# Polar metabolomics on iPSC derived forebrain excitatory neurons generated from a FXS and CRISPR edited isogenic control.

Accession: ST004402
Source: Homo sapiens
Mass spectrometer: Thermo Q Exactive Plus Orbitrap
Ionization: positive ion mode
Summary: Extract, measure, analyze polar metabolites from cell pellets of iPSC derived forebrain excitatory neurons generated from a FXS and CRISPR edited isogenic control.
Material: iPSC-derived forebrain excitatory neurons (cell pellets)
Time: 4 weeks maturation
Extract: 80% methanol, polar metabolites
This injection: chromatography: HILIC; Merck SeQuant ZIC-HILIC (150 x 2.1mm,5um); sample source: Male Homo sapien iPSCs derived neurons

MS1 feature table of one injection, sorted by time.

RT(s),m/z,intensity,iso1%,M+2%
64,102.055,3.7e4,-,-
64,105.074,3.0e4,-,-
64,126.075,3.0e4,-,-
64,150.027,2.8e4,-,-
64,136.112,2.6e4,-,-
66,130.164,7.7e4,-,-
66,157.989,3.8e4,-,-
66,131.061,3.7e4,-,-
66,164.930,3.3e4,-,-
66,237.164,3.2e4,-,-
66,201.113,2.9e4,-,-
66,173.092,2.4e4,-,-
67,130.155,8.6e4,-,-
67,130.155,6.5e4,-,-
67,140.107,4.2e4,-,-
67,158.986,3.7e4,-,-
67,180.150,2.9e4,-,-
67,206.118,2.8e4,-,-
67,129.139,2.3e4,-,-
69,131.156,4.2e4,-,-
69,232.119,4.1e4,-,-
69,134.118,3.3e4,-,-
69,133.097,2.8e4,-,-
69,189.123,2.3e4,-,-
70,136.087,3.9e5,-,-
70,152.082,2.2e5,-,-
70,138.066,2.1e5,-,-
70,212.103,8.0e4,-,-
70,152.093,4.9e4,-,-
70,183.124,4.4e4,-,-
70,114.111,3.5e4,-,-
70,169.142,3.5e4,-,-
70,203.093,3.4e4,-,-
70,266.106,3.3e4,-,-
70,149.090,2.9e4,-,-
70,170.081,2.8e4,-,-
71,127.087,4.7e5,-,-
71,122.072,3.7e5,-,-
71,154.098,1.9e5,-,-
73,101.071,3.0e5,-,-
73,164.067,4.1e4,-,-
73,394.353,2.9e4,-,-
73,208.145,2.7e4,-,-
74,128.144,3.1e4,-,-
74,208.119,2.8e4,-,-
76,113.091,7.7e4,-,-
76,196.080,3.7e4,-,-
76,84.064,3.6e4,-,-
76,157.046,3.3e4,-,-
76,178.086,3.3e4,-,-
76,156.113,3.3e4,-,-
76,141.139,3.2e4,-,-
77,85.077,2.4e5,-,-
77,89.060,2.6e4,-,-
77,438.379,2.5e4,-,-
77,335.196,2.4e4,-,-
79,112.040,4.8e4,-,-
79,157.170,4.8e4,-,-
79,159.100,3.9e4,-,-
79,164.071,3.8e4,-,-
79,127.062,3.3e4,-,-
79,127.098,3.2e4,-,-
80,166.098,1.4e5,-,-
80,146.118,1.2e5,-,-
80,118.082,8.8e4,-,-
80,209.201,5.8e4,-,-
80,337.296,5.4e4,-,-
80,209.103,3.8e4,-,-
80,133.101,3.7e4,-,-
80,123.075,3.4e4,-,-
80,179.082,3.3e4,-,-
80,107.967,3.2e4,-,-
80,274.910,3.0e4,-,-
80,161.071,3.0e4,-,-
82,160.901,5.6e4,-,-
82,154.050,2.8e4,-,-
83,164.107,4.6e4,-,-
83,238.180,3.8e4,-,-
83,228.196,3.5e4,-,-
83,175.123,3.4e4,-,-
83,268.104,3.3e4,-,-
83,171.077,3.0e4,-,-
83,169.069,2.8e4,-,-
85,125.082,1.9e5,-,-
85,191.085,4.0e4,-,-
85,269.211,3.3e4,-,-
85,232.170,2.9e4,-,-
86,124.076,1.1e5,-,-
86,143.118,8.3e4,-,-
86,296.051,4.1e4,-,-
86,326.280,3.5e4,-,-
86,139.061,3.3e4,-,-
86,208.108,3.0e4,-,-
86,129.139,3.0e4,-,-
87,222.112,7.2e4,-,-
87,199.152,4.9e4,-,-
87,159.077,3.9e4,-,-
87,211.144,2.8e4,-,-
87,203.184,2.8e4,-,-
89,149.096,3.3e4,-,-
